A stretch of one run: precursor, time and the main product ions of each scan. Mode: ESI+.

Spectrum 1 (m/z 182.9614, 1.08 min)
mz,intensity
55.9483,4
69.9863,4
74.9518,5
80.9672,10
82.9811,3
83.9920,4
86.9912,7
96.9761,7
97.9693,10
98.9773,10
108.9624,14
109.9626,8
113.9642,10
114.9658,3
116.9889,5
126.9720,11
127.9716,8
128.9673,3
130.9742,4
131.9748,5
134.9991,21
136.0020,3
136.9682,3
136.9909,5
140.9621,4
150.0528,4
153.0085,14
154.0101,10
154.9662,4
159.9671,3
162.9146,4
162.9938,100
163.9931,21
164.9955,6
174.9818,6
181.0027,4

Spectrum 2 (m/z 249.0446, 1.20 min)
mz,intensity
55.0030,11
77.1025,11
82.9969,68
91.0247,10
97.0145,10
101.0082,100
102.0098,12
103.0240,13
105.0018,14
111.0036,44
113.0056,42
119.0183,18
125.0012,12
129.0030,37
131.0179,10
133.0360,11
137.0284,13
141.9838,12
142.0064,19
143.0176,41
144.0217,13
147.0144,42
148.0172,29
154.0061,11
155.0191,24
157.0295,14
161.0298,33
161.0622,13
165.0289,14
167.0158,13
171.0129,11
177.0244,18
185.0275,17
189.0223,34
203.0427,11
239.0500,13

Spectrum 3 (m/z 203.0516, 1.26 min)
mz,intensity
82.0652,11
94.9961,12
102.0104,13
103.0049,17
107.0050,23
110.9687,21
119.0198,14
119.1378,18
131.0189,38
143.0191,55
144.0088,17
163.0285,11
203.0504,100

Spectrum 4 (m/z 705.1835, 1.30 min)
mz,intensity
108.9803,8
112.8981,4
122.9239,13
136.9417,4
150.9792,5
182.9485,5
191.9786,5
206.8875,5
245.0485,7
257.9449,4
293.0437,4
300.9582,3
316.9408,5
329.0280,4
336.9384,5
342.8755,3
344.0128,3
364.9078,4
365.9900,4
406.0276,4
408.1037,4
413.9758,4
431.9428,6
448.9436,4
455.0327,4
485.1470,4
486.8229,4
538.9023,4
541.1439,4
543.1355,15
544.1401,11
545.1445,3
550.4010,5
552.8976,3
663.9128,5
705.1861,100

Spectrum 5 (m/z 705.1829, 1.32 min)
mz,intensity
89.9726,3
172.9220,3
206.9615,3
210.9966,4
212.9563,3
222.8969,4
223.0024,3
245.0495,3
245.9467,2
261.0200,2
262.9623,3
271.0392,3
278.9398,2
289.0270,3
317.0672,3
326.9987,2
345.0071,4
345.0665,3
361.9345,2
362.0716,4
366.0017,3
366.1028,3
380.0758,2
394.9424,4
448.8864,3
480.9133,3
485.1318,3
543.1307,27
544.1344,3
545.1430,3
572.1211,2
576.0157,3
599.0232,2
616.0062,4
619.9055,2
705.1862,100

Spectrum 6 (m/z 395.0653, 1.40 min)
mz,intensity
82.9978,26
101.0081,93
109.0274,18
111.0045,22
113.0073,39
119.0192,39
123.0036,21
127.0229,38
131.9516,25
137.0204,41
139.0232,30
142.0428,18
143.0173,33
153.0041,18
153.0376,19
155.0164,68
161.0271,28
167.0018,17
167.0200,28
169.0336,69
171.0133,17
181.0358,25
185.0304,18
190.0308,17
195.0135,22
199.0468,25
213.0262,28
218.0278,17
231.0352,27
257.0162,21
258.0171,19
275.0228,99
287.0230,100
288.0244,41
305.0338,25
377.0595,32

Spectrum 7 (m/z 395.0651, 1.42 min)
mz,intensity
82.9976,21
101.0074,58
111.0037,28
113.0063,26
119.0182,29
123.0040,11
127.0237,56
141.0396,26
142.0385,11
143.0195,11
145.0371,18
153.0382,11
159.0499,11
169.0336,66
170.0341,12
171.0132,24
171.0322,11
173.0261,10
185.0290,10
187.0467,19
188.0505,16
203.0414,13
229.0582,10
231.0326,13
257.0129,13
275.0248,100
276.0240,18
277.0235,25
287.0259,50
289.0186,10
293.0356,28
305.0376,15
306.0338,10
315.0572,10
377.0548,22
395.0648,16

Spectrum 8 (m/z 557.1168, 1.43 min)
mz,intensity
81.9858,9
143.0197,24
155.0197,24
163.0666,9
167.0204,20
169.0327,27
170.0373,11
181.0325,17
185.0289,28
187.0461,22
188.0229,8
197.0270,13
198.0362,8
199.0471,10
203.0412,21
210.9963,10
217.9899,8
225.0256,8
230.0532,9
231.0096,8
245.0513,70
246.0513,11
257.0469,8
263.0585,12
275.0271,23
275.0581,12
276.0326,9
287.0265,10
315.0564,8
336.0824,8
359.0458,9
377.0505,23
395.0685,35
396.0667,14
443.0759,8
557.1171,100

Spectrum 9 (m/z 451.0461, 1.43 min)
mz,intensity
106.0503,11
114.0394,10
140.9518,7
167.0078,12
167.0602,8
169.0392,13
187.0455,8
188.9656,7
194.1642,8
197.0282,11
211.0208,7
225.0336,11
228.0878,6
231.0405,5
243.0116,12
250.0897,8
268.9845,8
270.0845,9
291.0757,6
296.0647,7
300.9480,7
325.0162,5
330.0852,8
361.0250,5
365.0551,8
372.0667,16
425.0863,8
451.0477,100

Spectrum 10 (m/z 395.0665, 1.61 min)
mz,intensity
82.9959,18
94.9963,30
101.0078,22
103.0232,16
112.0284,12
113.0073,24
123.0049,15
127.0233,31
131.0165,25
137.0204,27
142.0454,22
143.0168,21
150.9991,11
153.0042,22
155.0174,18
159.0495,16
167.0188,14
169.0329,14
171.0116,25
171.0313,14
181.0324,21
185.0296,17
187.0434,13
201.9561,11
225.0268,14
251.0202,14
273.0493,11
275.0240,100
275.9878,12
276.0287,21
287.0219,36
294.0388,19
305.0363,13
306.0336,16
335.0412,18
395.0657,16

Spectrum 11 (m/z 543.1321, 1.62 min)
mz,intensity
131.9513,13
153.0369,13
165.9707,9
169.9565,11
185.9617,7
186.0286,8
189.9928,11
198.9698,8
204.0119,14
234.0132,5
298.8955,9
305.0745,9
381.0774,10
382.0178,15
396.0440,12
541.1382,8
543.1285,100

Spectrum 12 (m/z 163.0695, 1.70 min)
mz,intensity
46.0286,14
48.0093,3
48.0440,78
55.0168,2
56.0483,3
58.0300,4
74.0240,100
75.0281,3
85.0285,2
88.0399,4
90.0555,4
97.0294,2
98.0228,2
100.0392,2
116.0365,6
117.0649,5

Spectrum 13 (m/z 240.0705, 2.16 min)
mz,intensity
58.0647,52
84.0818,48
85.0300,35
115.0390,100
118.0488,27
122.0576,30
139.0373,84
177.0417,50
189.0363,29
194.0628,58
196.1005,46
196.1246,42
205.0326,34
215.8921,31

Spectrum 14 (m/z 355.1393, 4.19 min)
mz,intensity
59.0619,12
93.0704,14
119.0829,8
132.0398,12
132.0570,28
133.0631,7
147.0805,100
148.0824,21
174.9315,5
175.0734,84
175.1003,15
175.1190,6
176.0778,7
176.0963,9
177.1134,12
193.0857,63
268.9796,5

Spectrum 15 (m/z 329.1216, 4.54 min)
mz,intensity
187.0369,9
207.0344,9
211.0553,10
219.0575,8
248.1812,11
267.9795,10
270.2109,7
282.1312,7
329.1216,100

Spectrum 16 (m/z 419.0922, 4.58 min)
mz,intensity
134.8690,9
137.0602,10
145.0626,9
164.0789,10
167.9875,12
187.9238,8
205.0852,11
219.8331,5
241.1069,7
287.0553,100

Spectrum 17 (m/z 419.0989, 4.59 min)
mz,intensity
124.0472,7
137.0225,11
137.0585,6
149.0258,7
162.9685,12
165.0213,5
223.1030,8
233.0436,7
287.0530,100
288.0666,8
343.0763,11

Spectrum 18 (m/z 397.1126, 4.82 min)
mz,intensity
74.9526,3
104.0692,4
111.0054,2
119.0865,3
132.0571,5
133.0279,3
135.0798,3
145.0470,2
149.0620,4
151.0387,30
152.0415,4
155.0263,3
155.0589,4
163.0403,2
163.0719,3
167.0772,3
180.0894,3
188.2132,2
190.0632,14
191.0697,3
192.0737,6
193.0523,8
201.0517,3
203.9774,2
216.9241,3
216.9738,6
217.0468,9
219.0550,6
223.9763,4
234.8024,3
235.0598,100
236.0631,17
236.1029,5
284.0517,3
333.0977,2
395.1276,10

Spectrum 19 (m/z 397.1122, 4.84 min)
mz,intensity
45.0328,3
72.0189,2
117.0677,2
124.0471,2
125.0586,4
127.0387,2
151.0373,17
152.0424,4
161.0619,8
163.0762,2
176.0430,3
190.0628,8
191.0718,7
193.0506,8
217.0488,8
235.0600,100
235.7728,2
236.0626,13
395.1391,2

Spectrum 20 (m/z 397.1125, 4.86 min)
mz,intensity
85.0390,2
91.0530,2
133.0604,2
135.0810,3
138.9507,2
151.0388,16
156.9729,2
161.0578,4
190.0614,5
193.0508,6
217.0498,5
218.0967,3
234.8329,2
235.0592,100
236.0628,16
395.1355,3
397.1142,2

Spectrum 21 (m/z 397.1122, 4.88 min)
mz,intensity
68.9987,4
81.0322,3
83.9298,3
103.0398,3
118.9297,2
123.0791,4
135.0820,4
149.0592,3
151.0378,25
161.0597,4
190.0637,11
191.0653,6
193.0468,12
194.0535,5
199.0263,3
199.1133,3
211.0292,3
217.0476,5
218.0493,3
234.9340,3
235.0605,100
236.0608,19
324.9784,2
397.1156,2

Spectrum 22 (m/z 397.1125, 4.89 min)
mz,intensity
81.0546,5
85.0270,3
97.0305,2
121.0628,4
133.0660,3
135.0832,8
148.0814,2
149.0575,9
151.0381,27
163.0864,3
165.0899,2
176.0459,4
190.0646,17
191.0687,11
192.0717,4
193.0507,5
201.0524,2
217.0470,12
234.8245,3
235.0598,100
236.0621,12
236.2134,2
237.0694,4
256.0960,3

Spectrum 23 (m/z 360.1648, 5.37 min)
mz,intensity
89.0395,10
123.0442,100
124.0475,10
145.0470,10
145.0627,6
163.0416,14
163.0738,45
181.0852,40
185.0478,8
195.0286,7
207.0790,6
260.1480,9
277.9134,6
288.9402,9
293.0795,5

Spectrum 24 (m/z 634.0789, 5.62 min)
mz,intensity
197.9619,9
199.9754,8
205.9646,9
210.9682,9
212.9889,11
222.9792,10
275.0084,8
287.0127,10
290.9937,9
301.9891,20
302.9818,19
308.9806,12
314.9978,18
316.0063,11
325.2724,9
329.0073,10
333.0094,9
342.9848,11
343.0091,13
343.9991,100
345.0033,98
345.0768,11
346.0033,8
348.9937,9
357.0114,14
361.0203,15
362.0012,8
371.0254,10
450.1077,8
454.0270,8
482.0321,11
483.0365,93
484.0363,15
495.0673,9
510.0612,8
515.0518,9

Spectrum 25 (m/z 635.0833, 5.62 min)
mz,intensity
123.0434,8
139.0398,5
176.9635,5
206.9742,6
208.9542,6
212.9981,5
222.9702,12
237.9628,5
260.9848,5
288.0086,5
301.9853,22
317.0021,7
325.9816,4
326.9919,4
327.9976,7
334.0112,4
335.0122,8
341.9849,5
343.9955,100
345.0038,51
346.0119,9
349.0002,5
351.0158,5
359.9973,5
362.0008,7
363.0167,6
365.0085,5
389.0021,5
482.0344,19
483.0381,10
483.0751,7
484.0373,9
496.0776,5
497.0526,5
500.0208,5
501.0451,5

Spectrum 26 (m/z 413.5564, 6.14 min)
mz,intensity
80.0191,7
83.0486,14
107.0474,9
121.0251,10
123.0421,17
129.0734,7
135.0522,9
139.0382,14
143.0359,13
149.0246,6
152.0463,21
153.0182,100
180.9605,10
194.9755,8
204.0800,10
204.9710,8
213.9808,9
214.9904,12
216.9705,6
224.9439,7
224.9708,8
234.9407,10
245.9798,7
250.9751,7
259.0567,11
273.0646,8
289.0628,8
299.0519,10
318.0184,8
323.0116,13
335.0257,9
357.9770,8
363.9837,7
369.9786,9
397.0025,7
397.1399,7

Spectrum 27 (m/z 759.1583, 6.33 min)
mz,intensity
147.1527,7
187.1164,7
198.9667,14
212.9856,8
244.9882,9
260.9777,16
261.9866,17
262.9972,16
264.0070,8
272.9892,7
273.9929,6
276.9748,7
288.0114,10
301.8013,7
302.9358,6
302.9942,77
304.0004,11
305.0112,32
311.0045,10
313.0211,6
317.0032,12
331.0196,14
339.0084,8
341.0085,48
342.0164,15
405.0532,7
407.0412,100
408.0429,29
434.0495,6
435.0504,34
449.0547,7
520.9506,6
526.0684,6
597.1006,42
598.1127,17
759.1584,18

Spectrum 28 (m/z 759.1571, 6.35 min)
mz,intensity
97.0307,6
165.0455,5
170.9755,6
173.0587,16
198.9674,10
217.9777,7
234.9914,7
244.9892,8
260.9832,12
262.9994,7
272.9971,7
273.9942,10
278.9948,7
293.0108,7
302.9932,79
303.9968,15
305.0117,15
313.0182,11
316.0024,15
317.0125,11
329.0092,15
341.0101,64
342.0216,14
343.0153,10
371.0258,14
405.0494,7
406.0383,7
407.0415,100
407.0836,9
408.0443,32
435.0501,26
436.0484,8
569.1001,10
597.1104,37
598.1086,11
759.1492,13

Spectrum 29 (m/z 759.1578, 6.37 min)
mz,intensity
69.0376,5
173.0595,6
260.9814,6
262.9962,10
272.9976,12
273.0674,4
276.9788,15
278.9960,8
281.0117,5
297.0105,5
302.9954,72
303.9960,13
305.0092,35
306.0140,7
310.9976,6
314.9920,14
329.0121,11
331.0223,6
340.0100,4
341.0096,40
342.0172,6
347.0173,8
359.0277,7
405.0435,9
407.0416,100
408.0472,9
409.0422,12
417.0384,10
418.0352,9
425.0565,4
435.0531,22
436.0529,7
437.0582,7
597.1027,43
598.1157,9
599.1071,6

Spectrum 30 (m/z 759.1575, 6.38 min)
mz,intensity
227.0687,9
234.9899,6
260.9886,7
261.9903,8
262.9982,22
270.9813,7
271.9931,7
272.9939,10
276.9802,11
287.0018,7
302.9944,65
303.9965,13
305.0096,41
306.0086,7
313.0172,22
315.0047,8
317.0218,7
318.0134,8
329.0085,13
331.0257,10
339.0210,6
341.0111,29
342.0102,10
347.0158,9
371.0237,8
389.0362,10
390.0385,9
407.0421,100
408.0484,27
418.0485,8
434.0595,8
435.0550,29
436.0562,21
597.1029,22
598.1089,27
759.1628,12

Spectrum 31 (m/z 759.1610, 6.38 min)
mz,intensity
129.0564,7
216.9767,6
244.9839,8
260.9855,11
261.9939,7
262.9967,24
264.0029,6
272.9970,11
273.9905,7
275.9729,8
280.9958,6
281.9586,6
301.0018,11
302.9929,83
304.0024,19
305.0092,27
313.0116,8
314.0155,6
314.9992,10
316.0003,7
341.0105,55
342.0159,9
353.0179,10
362.0261,6
371.0175,10
405.0468,7
407.0416,100
408.0460,25
409.0458,9
417.0367,10
435.0544,31
436.0663,8
437.0580,10
596.1277,8
597.1071,40
598.1080,14

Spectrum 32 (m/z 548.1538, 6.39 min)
mz,intensity
45.0352,9
47.9210,7
69.0420,10
73.0290,15
97.0279,18
109.0294,10
127.0376,13
145.0507,24
146.0511,7
153.1587,12
161.0125,7
180.0921,7
191.0738,23
193.0829,7
201.0093,8
214.0495,8
219.0117,7
219.0331,7
227.0063,10
229.0166,14
247.0579,8
248.0176,7
265.0385,8
272.0065,8
272.0315,8
277.0658,41
281.0676,10
316.9849,9
369.6758,7
372.0946,100
373.0958,22
374.0990,11
391.0723,15
392.0698,10
407.0425,9
435.0658,8

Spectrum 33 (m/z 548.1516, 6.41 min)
mz,intensity
85.0259,8
87.0431,6
98.9752,7
99.0423,7
109.0276,7
127.0371,9
140.9864,6
145.0493,9
152.9883,7
155.0500,6
164.0326,6
191.0687,17
196.0361,6
201.0084,7
207.9538,6
219.0153,7
229.0161,24
257.9779,5
261.9892,8
265.0360,5
269.9878,6
274.9756,5
277.0638,9
283.0529,5
291.0739,6
313.0568,7
330.0084,5
335.0366,7
341.0074,6
350.0627,5
372.0966,100
373.1041,12
374.0975,11
391.0729,7
407.0415,6
460.0292,5

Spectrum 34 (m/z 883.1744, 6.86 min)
mz,intensity
123.0451,36
138.8937,9
139.0453,7
151.0376,16
153.0188,100
153.9668,8
154.0225,17
165.0529,8
200.0133,9
233.0489,7
247.0596,31
248.0632,7
259.0587,12
260.0581,11
269.0410,6
271.0585,61
272.0626,23
275.0693,7
283.0573,41
287.0587,11
289.0785,7
291.0485,8
299.0519,7
303.0529,17
311.0531,6
331.0477,7
393.0918,24
394.0992,8
409.0906,29
409.1295,8
421.0951,7
441.0817,18
443.1010,14
444.1159,7
563.1235,15
579.1122,13

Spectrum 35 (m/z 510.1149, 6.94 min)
mz,intensity
107.0502,11
123.0437,67
127.0385,38
135.0424,16
139.0395,13
146.0346,10
147.0476,23
149.0193,10
151.0383,24
153.0180,100
153.0418,11
165.0540,14
167.0340,11
176.0283,10
195.0361,12
217.0452,12
218.0417,12
221.0347,14
231.0495,11
245.0475,12
257.0410,12
264.0516,29
265.0548,12
271.0681,11
273.0549,14
282.0664,14
283.0602,10
289.0721,33
291.0915,12
322.0425,10
331.0599,13
349.0766,14
397.0892,11
406.0669,10
415.0875,15
427.0975,12

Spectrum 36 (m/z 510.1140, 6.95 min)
mz,intensity
95.0476,9
119.0524,10
123.0434,94
127.0371,34
147.0476,18
148.0343,11
151.0400,10
153.0181,100
153.0565,18
155.0205,10
155.0453,14
163.0374,23
165.0516,27
167.0371,20
176.0277,27
188.0263,11
195.0396,10
206.0448,12
233.0459,12
241.0458,22
245.0424,18
247.0591,18
255.0654,11
264.0524,27
271.0418,10
271.0601,16
273.0540,35
289.0674,17
289.1030,11
301.0725,13
323.0604,11
340.0728,22
349.0789,10
351.0531,11
363.0562,13
405.0644,15

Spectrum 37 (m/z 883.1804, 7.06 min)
mz,intensity
127.0409,8
152.0415,8
152.9257,7
153.0185,100
154.0187,6
155.0211,8
179.0341,19
199.0688,5
247.0597,8
248.0574,12
259.0594,18
271.0570,31
272.0598,14
275.0545,7
283.0582,10
289.0674,7
290.0290,6
292.1024,8
303.0519,8
315.0493,7
331.0439,7
373.0766,8
393.0940,10
400.0812,7
409.0748,11
419.0832,6
424.0944,7
432.0906,8
441.0844,19
443.0994,8
541.1222,7
543.1249,7
563.1260,26
579.1093,7
591.1415,6
668.2880,8

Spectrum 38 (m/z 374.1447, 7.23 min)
mz,intensity
73.0371,3
85.0360,4
121.0368,4
122.0420,2
142.9618,3
149.0227,100
149.0658,2
150.0262,12
164.0642,3
177.0558,10
193.1643,2
195.0338,3
195.0667,13
196.0711,3
261.0295,4
342.1487,3
343.1232,2

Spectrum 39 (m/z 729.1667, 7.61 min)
mz,intensity
75.0948,9
111.0062,10
123.0440,33
124.0520,8
127.0381,66
139.0367,31
139.0572,9
151.0408,35
153.0170,100
163.0387,31
179.0382,8
180.0398,10
191.0301,10
247.0616,50
248.0615,12
259.0651,16
262.0430,8
269.0391,8
271.0594,63
275.0544,17
283.0602,15
287.0565,33
289.0696,36
289.1351,10
299.0548,11
331.0441,9
366.1031,8
409.0965,52
410.0997,14
427.1034,12
435.1032,11
441.0810,12
441.1276,9
442.0795,8
443.0945,10
559.1237,10

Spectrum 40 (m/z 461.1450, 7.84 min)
mz,intensity
57.0321,7
63.9889,7
107.0501,6
113.0244,10
135.0448,5
159.0316,4
175.0720,3
197.1130,5
205.0509,5
217.0495,4
230.0576,6
247.0202,4
249.0924,4
282.0435,4
287.0543,100
288.0605,5
311.0904,5
329.0700,3
341.1060,8
365.1101,5
425.1372,4
426.1463,5
443.1340,10
444.1439,4
461.1383,6

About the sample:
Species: Nepenthes x ventrata
Instrument: Bruker Daltonics maXis series
Preparation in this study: Tissue powder extracted with MeOH:ammonium acetate buffer (polar) or MTBE:MeOH:water (lipid); UPLC-ESI-qTOF (Bruker maXis), positive mode, data-dependent MS/MS; polar extracts injected concentrated and 1:10 diluted.
Sample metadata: material: pitcher tissue; treatment: untreated (no prey); time: 72 h; extract: polar (methanol buffer); method: concentrated injection, positive mode
Data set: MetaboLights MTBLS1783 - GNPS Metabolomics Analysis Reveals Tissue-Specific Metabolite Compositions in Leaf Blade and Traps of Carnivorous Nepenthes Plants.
